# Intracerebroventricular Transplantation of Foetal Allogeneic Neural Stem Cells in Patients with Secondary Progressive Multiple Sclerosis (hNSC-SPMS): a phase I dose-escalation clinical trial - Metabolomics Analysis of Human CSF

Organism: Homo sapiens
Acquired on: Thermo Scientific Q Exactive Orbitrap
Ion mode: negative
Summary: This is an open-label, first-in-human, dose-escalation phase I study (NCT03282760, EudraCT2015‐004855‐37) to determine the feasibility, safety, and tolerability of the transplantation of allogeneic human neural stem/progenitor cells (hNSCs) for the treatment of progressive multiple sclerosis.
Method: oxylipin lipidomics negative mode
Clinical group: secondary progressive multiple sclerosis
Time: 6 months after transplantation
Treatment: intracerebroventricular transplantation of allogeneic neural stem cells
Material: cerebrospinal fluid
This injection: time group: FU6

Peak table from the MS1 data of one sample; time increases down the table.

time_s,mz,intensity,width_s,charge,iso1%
45,307.9151,1.1e5,2,-,-
45,199.0187,8.4e4,4,-,-
45,180.0658,8.2e4,6,-,-
45,242.9787,6.2e4,1,-,-
46,255.8221,2.3e5,2,-,-
46,257.8191,2.2e5,2,-,-
46,253.8428,1.5e5,2,-,-
46,255.8399,1.5e5,1,-,-
46,183.0151,1.0e5,4,-,-
46,241.0118,9.1e4,5,-,-
46,207.0505,8.6e4,7,-,-
46,202.9973,5.9e4,2,-,-
46,296.8119,5.7e4,5,-,-
46,178.8577,7.9e4,4,-,-
46,568.7761,6.0e4,2,-,-
46,281.0545,4.4e4,2,-,-
46,156.8648,1.5e5,3,-,-
46,252.9514,1.0e5,5,-,-
46,197.0310,9.6e4,5,-,-
46,159.8442,6.8e4,4,-,-
46,281.0363,6.2e4,3,-,-
46,226.9764,5.9e4,3,-,-
46,721.1481,5.4e4,4,-,-
47,135.8936,3.3e5,4,-,-
47,157.8617,2.3e5,3,-,-
47,166.8346,1.8e5,2,-,-
47,260.7869,1.3e5,4,-,-
47,151.8730,1.1e5,2,-,-
47,137.8907,8.8e4,3,-,-
47,322.7397,7.0e4,4,-,-
47,180.8588,6.9e4,5,-,-
47,320.7427,6.4e4,5,-,-
47,646.6860,6.4e4,3,-,-
47,496.6153,6.0e4,3,-,-
47,423.0740,5.9e4,4,-,-
47,302.7680,5.9e4,3,-,-
47,169.8332,5.5e4,5,-,-
47,224.8189,4.9e4,4,-,-
47,457.7782,4.9e4,4,-,-
47,592.5392,4.6e4,3,-,-
47,582.7357,4.6e4,4,-,-
47,126.0185,4.0e4,4,-,-
47,154.8678,2.4e5,3,-,-
47,262.7841,2.2e5,4,-,-
47,232.9881,1.7e5,6,-,-
47,132.8990,1.3e5,3,-,-
47,586.7296,9.9e4,4,-,-
47,469.7468,6.4e4,3,-,-
47,118.9257,6.1e4,5,-,-
47,133.8859,5.9e4,2,-,-
47,438.6569,5.6e4,3,-,-
47,368.8615,5.6e4,3,-,-
47,554.5738,5.5e4,3,-,-
47,378.7008,5.4e4,2,-,-
47,178.8330,5.0e4,2,-,-
47,148.8628,1.3e5,5,-,-
47,173.8419,1.3e5,2,-,-
47,644.6886,1.0e5,4,-,-
47,453.7842,9.4e4,5,-,-
47,168.8314,9.1e4,5,-,-
47,642.6915,9.1e4,3,-,-
47,583.6670,7.3e4,3,-,-
47,366.0574,6.7e4,5,-,-
47,585.6643,6.1e4,4,-,-
47,436.6595,5.7e4,3,-,-
47,338.7147,5.5e4,5,-,-
47,177.8360,5.3e4,2,-,-
47,366.8641,4.8e4,2,-,-
47,182.9492,4.8e4,2,-,-
47,530.7683,3.8e4,2,-,-
48,198.0980,3.2e5,2,-,-
48,196.0967,2.7e5,2,-,-
48,167.8333,2.6e5,6,-,-
48,117.9274,1.9e5,6,-,-
48,468.8151,1.8e5,4,-,-
48,200.0997,1.6e5,4,-,-
48,526.7738,1.5e5,4,-,-
48,584.7326,1.4e5,4,-,-
48,395.8252,1.4e5,4,-,-
48,175.8388,1.3e5,3,-,-
48,525.7086,1.1e5,3,-,-
48,290.0883,1.0e5,5,-,-
48,455.7813,9.8e4,5,-,-
48,470.8121,8.8e4,4,-,-
48,114.9328,8.7e4,5,-,-
48,523.7111,8.5e4,4,-,-
48,170.8469,8.0e4,2,-,-
48,346.7277,7.5e4,5,-,-
48,375.8142,7.4e4,5,-,-
48,226.8160,7.2e4,3,-,-
48,527.7053,7.1e4,3,-,-
48,467.7498,7.0e4,4,-,-
48,465.7527,6.2e4,3,-,-
48,700.6507,5.9e4,3,-,-
48,148.8903,5.4e4,2,-,-
48,266.7782,5.2e4,2,-,-
48,204.8249,5.1e4,2,-,-
48,640.6941,5.1e4,2,-,-
48,340.7119,5.1e4,4,-,-
48,409.7913,4.9e4,3,-,-
48,253.0096,4.7e4,5,-,-
48,238.8529,4.6e4,4,-,-
48,444.8365,4.1e4,3,-,-
48,211.0009,4.1e4,2,-,-
48,353.8584,2.9e5,5,-,-
48,328.9191,2.6e5,4,-,-
48,147.9372,2.5e5,5,-,-
48,197.5197,2.0e5,1,-,-
48,410.8565,1.7e5,4,-,-
48,195.5270,1.6e5,1,-,-
48,350.9011,1.6e5,4,-,-
48,466.8181,1.4e5,4,-,-
48,388.8745,1.3e5,4,-,-
48,264.7811,1.3e5,5,-,-
48,355.8554,1.1e5,4,-,-
48,397.8222,9.9e4,5,-,-
48,199.5121,9.7e4,2,-,-
48,528.7709,8.7e4,4,-,-
48,274.1046,8.5e4,5,-,-
48,359.8488,7.1e4,5,-,-
48,702.6477,6.8e4,3,-,-
48,446.8332,5.5e4,2,-,-
48,328.8042,5.0e4,3,-,-
48,173.1036,5.0e4,3,-,-
48,336.9115,4.9e4,5,-,-
48,108.9006,4.8e4,4,-,-
48,412.8536,4.7e4,3,-,-
48,407.7942,4.4e4,3,-,-
48,351.8615,3.3e5,5,-,-
48,315.8588,1.5e5,6,-,-
48,408.8594,1.5e5,4,-,-
48,339.8635,9.2e4,4,-,-
48,399.8191,4.1e4,3,-,-
48,187.0718,3.6e4,3,-,-
48,344.8933,3.5e4,2,-,-
49,197.5155,1.9e5,2,-,-
49,330.9160,1.7e5,4,-,-
49,195.5231,1.5e5,4,-,-
49,386.8777,1.3e5,4,-,-
49,277.9126,1.3e5,5,-,-
49,337.8669,1.3e5,5,-,-
49,154.9177,1.3e5,7,-,-
49,317.8559,9.9e4,5,-,-
49,352.8979,8.9e4,4,-,-
49,199.5084,8.8e4,3,-,-
49,524.7769,8.1e4,4,-,-
49,191.9277,7.3e4,4,-,-
49,293.8769,7.0e4,4,-,-
49,234.8687,6.9e4,5,-,-
49,352.7833,6.4e4,4,-,-
49,350.7862,5.2e4,4,-,-
49,236.8654,4.5e4,4,-,-
49,419.8042,4.1e4,5,-,-
49,339.7132,3.6e4,3,-,-
49,184.9035,8.3e4,5,-,-
49,292.8275,7.2e4,5,-,-
49,149.9343,7.1e4,5,-,-
49,192.9167,6.9e4,4,-,-
49,107.9057,6.3e4,5,-,-
49,316.8877,5.7e4,4,-,-
49,361.8457,5.2e4,4,-,-
49,373.8434,4.3e4,3,-,-
49,417.8074,4.3e4,4,-,-
49,168.8489,4.3e4,3,-,-
49,156.9245,4.3e4,11,-,-
49,390.8719,3.6e4,3,-,-
49,410.7425,3.2e4,2,-,-
49,182.9064,1.2e5,5,-,-
49,253.8606,7.3e4,3,-,-
49,216.8552,5.2e4,2,-,-
49,218.8524,4.5e4,1,-,-
49,185.8937,4.4e4,4,-,-
49,212.8768,2.8e4,1,-,-
49,197.9697,2.6e4,3,-,-
49,729.1792,2.5e4,3,-,-
50,190.9198,1.6e5,13,-,-
50,161.8489,1.6e5,4,-,-
50,275.9575,1.4e5,7,-,-
50,171.0056,1.3e5,6,-,-
50,181.8382,1.2e5,6,-,-
50,159.8777,1.1e5,4,-,-
50,141.8670,7.6e4,5,-,-
50,251.8634,7.3e4,2,-,-
50,294.8245,6.9e4,4,-,-
50,257.9002,5.6e4,11,-,-
50,218.8168,5.3e4,3,-,-
50,165.8428,5.1e4,4,-,-
50,143.8641,5.0e4,3,-,-
50,375.8402,4.8e4,2,-,-
50,409.8201,4.2e4,3,-,-
50,228.9646,4.0e4,2,-,-
50,411.8171,3.9e4,4,-,-
50,187.8907,3.8e4,2,-,-
50,214.8836,3.5e4,2,-,-
50,475.7662,3.0e4,2,-,-
50,582.8060,2.6e4,3,-,-
50,657.1581,2.6e4,3,-,-
50,332.9512,2.6e4,4,-,-
50,227.1649,2.3e4,3,-,-
50,163.8459,1.6e5,4,-,-
50,209.8334,1.5e5,4,-,-
50,123.8767,7.6e4,5,-,-
50,373.8174,7.3e4,5,-,-
50,161.8748,6.4e4,4,-,-
50,221.8422,6.3e4,5,-,-
50,278.8298,5.4e4,3,-,-
50,220.8138,5.3e4,3,-,-
50,212.8862,5.3e4,3,-,-
50,198.8889,3.7e4,2,-,-
50,280.8269,3.4e4,2,-,-
50,217.8654,6.5e4,7,-,-
50,100.9979,4.1e4,2,-,-
50,241.7932,3.8e4,4,-,-
50,288.8588,2.6e4,2,-,-
50,623.9553,2.2e4,2,-,-
51,129.8661,1.3e5,6,-,-
51,219.8451,9.3e4,5,-,-
51,126.8798,5.3e4,3,-,-
51,102.9555,4.8e4,2,-,-
51,128.8769,3.5e4,2,-,-
51,221.8248,3.0e4,3,-,-
51,128.8699,2.9e4,2,-,-
51,218.8738,2.7e4,2,-,-
51,585.9814,2.7e4,2,-,-
51,220.8710,2.6e4,2,-,-
51,697.9748,2.2e4,2,-,-
51,159.8592,7.4e4,4,-,-
51,221.8341,5.1e4,4,-,-
51,142.8748,3.7e4,3,-,-
51,170.8701,3.7e4,2,-,-
51,223.8312,3.3e4,2,-,-
51,325.8878,2.5e4,2,-,-
51,399.8673,2.2e4,2,-,-
52,132.9663,8.0e4,3,-,-
52,199.8731,5.6e4,2,-,-
52,341.9294,5.2e4,2,-,-
52,223.9177,4.5e4,10,-,-
52,201.8700,3.7e4,2,-,-
52,357.9243,3.3e4,2,-,-
52,144.9664,2.2e4,3,-,-
52,373.0455,2.1e4,3,-,-
52,217.9517,9.3e4,2,-,-
52,119.0338,2.4e5,7,-,-
52,103.9190,2.1e5,40,-,-
52,187.0219,1.4e5,3,-,-
52,271.0577,5.4e4,2,-,-
52,169.8987,4.8e4,3,-,-
52,171.8958,3.6e4,2,-,-
52,211.8937,3.1e4,2,-,-
53,178.9198,3.1e5,4,-,-
53,365.1359,3.1e5,1,-,-
53,245.9834,2.8e5,2,-,-
53,242.0672,2.7e5,2,-,-
53,129.0183,2.7e5,2,-,-
53,260.0779,2.5e5,2,-,-
53,151.0253,2.5e5,1,-,-
53,187.9773,2.4e5,2,-,-
53,130.0499,2.3e5,2,-,-
53,240.0492,2.2e5,1,-,-
53,185.9934,2.1e5,2,-,-
53,130.0863,2.1e5,3,-,-
53,203.0139,2.1e5,3,-,-
53,325.0658,2.0e5,2,-,-
53,173.0086,2.0e5,3,-,-
53,161.9614,2.0e5,39,-,-
53,180.0661,1.9e5,2,-,-
53,202.0718,1.8e5,2,-,-
53,230.0129,1.8e5,2,-,-
53,160.0608,1.6e5,1,-,-
53,289.9736,1.6e5,2,-,-
53,133.0495,1.6e5,2,-,-
53,457.9410,1.6e5,3,-,-
53,123.9010,1.5e5,6,-,-
53,124.8901,1.5e5,11,-,-
53,466.9694,1.5e5,1,-,-
53,267.0738,1.4e5,1,-,-
53,232.9758,1.4e5,1,-,-
53,313.0524,1.3e5,2,-,-
53,282.0599,1.3e5,2,-,-
53,551.1486,1.3e5,2,1,49
53,243.9681,1.2e5,2,-,-
53,208.9831,1.2e5,3,-,-
53,467.9588,1.1e5,2,-,-
53,171.9461,1.1e5,3,-,-
53,432.9850,1.1e5,2,-,-
53,180.9168,1.1e5,3,-,-
53,435.9587,1.1e5,3,-,-
53,479.9228,1.0e5,4,-,-
53,269.9422,1.0e5,2,-,-
53,207.9227,9.9e4,14,-,-
53,201.9930,9.3e4,2,-,-
53,243.0624,9.3e4,2,-,-
53,263.0089,9.2e4,2,-,-
53,325.0158,9.2e4,3,-,-
53,257.0758,9.0e4,4,-,-
53,235.9737,8.8e4,2,-,-
53,218.1034,8.5e4,2,-,-
53,261.0415,8.1e4,2,-,-
53,229.9722,8.0e4,1,-,-
53,144.0657,7.8e4,2,-,-
53,104.9268,7.7e4,41,-,-
53,510.8522,7.6e4,13,-,-
53,381.0396,7.6e4,2,-,-
53,303.0339,7.6e4,3,-,-
53,440.0597,7.2e4,2,-,-
53,187.0415,7.1e4,1,-,-
53,143.9506,6.9e4,3,-,-
53,311.9556,6.8e4,3,-,-
53,432.1266,6.8e4,2,-,-
53,197.0677,6.6e4,1,-,-
53,187.9906,6.6e4,1,-,-
53,142.0501,6.5e4,4,-,-
53,307.0353,6.5e4,1,-,-
53,353.9502,6.4e4,3,-,-
53,269.0883,6.1e4,2,-,-
53,173.9619,6.0e4,2,-,-
53,341.9086,5.8e4,21,-,-
53,107.9058,5.6e4,3,-,-
53,267.9446,5.2e4,2,-,-
53,258.9587,4.8e4,1,-,-
53,405.0290,4.8e4,3,-,-
53,116.0342,4.7e4,8,-,-
53,488.8704,4.6e4,11,-,-
53,383.0243,4.5e4,2,-,-
53,205.0348,4.3e4,2,-,-
53,237.0022,4.2e4,1,-,-
53,371.9198,4.0e4,3,-,-
53,390.0009,4.0e4,8,-,-
53,125.8980,3.9e4,2,-,-
53,332.9611,3.9e4,2,-,-
53,286.9348,3.8e4,3,-,-
53,537.8818,3.7e4,6,-,-
53,546.8293,3.6e4,5,-,-
53,234.9760,3.6e4,2,-,-
53,289.0682,3.3e4,2,-,-
53,363.8907,3.3e4,28,-,-
53,413.9041,2.5e5,3,-,-
53,132.8669,1.8e5,5,-,-
53,276.0857,1.2e5,2,-,-
53,248.9785,1.1e5,5,-,-
53,258.9970,1.1e5,3,-,-
53,347.9789,1.1e5,3,-,-
53,213.0015,1.0e5,6,-,-
53,154.0614,9.8e4,14,-,-
53,134.8641,9.8e4,11,-,-
53,222.0302,9.1e4,2,-,-
53,415.9010,8.6e4,3,-,-
53,252.9800,7.7e4,3,-,-
53,292.9430,7.7e4,2,-,-
53,227.9049,7.1e4,3,-,-
53,316.9559,6.9e4,3,-,-
53,173.0458,6.9e4,7,-,-
53,371.0109,6.8e4,2,-,-
53,326.9841,6.7e4,3,-,-
53,155.9506,6.5e4,5,-,-
53,183.9153,6.1e4,4,-,-
53,110.0236,4.9e4,33,-,-
53,237.0076,4.8e4,5,-,-
53,347.8853,4.7e4,2,-,-
53,207.0885,4.6e4,29,-,-
53,271.9398,4.6e4,3,-,-
53,206.9385,4.2e4,3,-,-
53,192.9356,4.0e4,7,-,-
53,322.8562,4.0e4,5,-,-
53,127.0138,3.4e4,94,-,-
53,199.0221,3.4e4,4,-,-
53,260.9940,3.3e4,1,-,-
53,525.9170,3.3e4,2,-,-
53,271.9642,3.2e4,3,-,-
53,197.9455,2.6e4,3,-,-
53,160.9979,3.2e5,3,-,-
53,369.9610,1.2e5,3,-,-
53,162.9950,1.0e5,3,-,-
53,177.0221,9.2e4,2,-,-
53,180.9203,7.7e4,4,-,-
53,423.9330,7.4e4,9,-,-
53,259.9993,7.2e4,7,-,-
53,217.8835,7.1e4,8,-,-
53,471.8629,6.7e4,4,-,-
53,204.9413,5.8e4,3,-,-
53,229.9019,5.2e4,3,-,-
53,243.9316,4.8e4,10,-,-
53,318.9530,4.8e4,2,-,-
53,250.9757,4.0e4,4,-,-
53,231.0884,3.7e4,22,-,-
53,217.0726,3.6e4,7,-,-
53,208.9736,3.4e4,2,-,-
53,121.8964,3.4e4,4,-,-
53,337.0136,3.3e4,3,-,-
53,148.9669,3.2e4,4,-,-
53,227.1038,3.1e4,3,-,-
53,568.8111,2.7e4,5,-,-
54,181.9181,1.7e5,5,-,-
54,154.9274,1.1e5,14,-,-
54,198.9244,6.3e4,5,-,-
54,363.8810,5.3e4,20,-,-
54,120.8983,5.0e4,5,-,-
54,243.0847,4.6e4,5,-,-
54,473.8596,4.5e4,4,-,-
54,182.9162,4.2e4,4,-,-
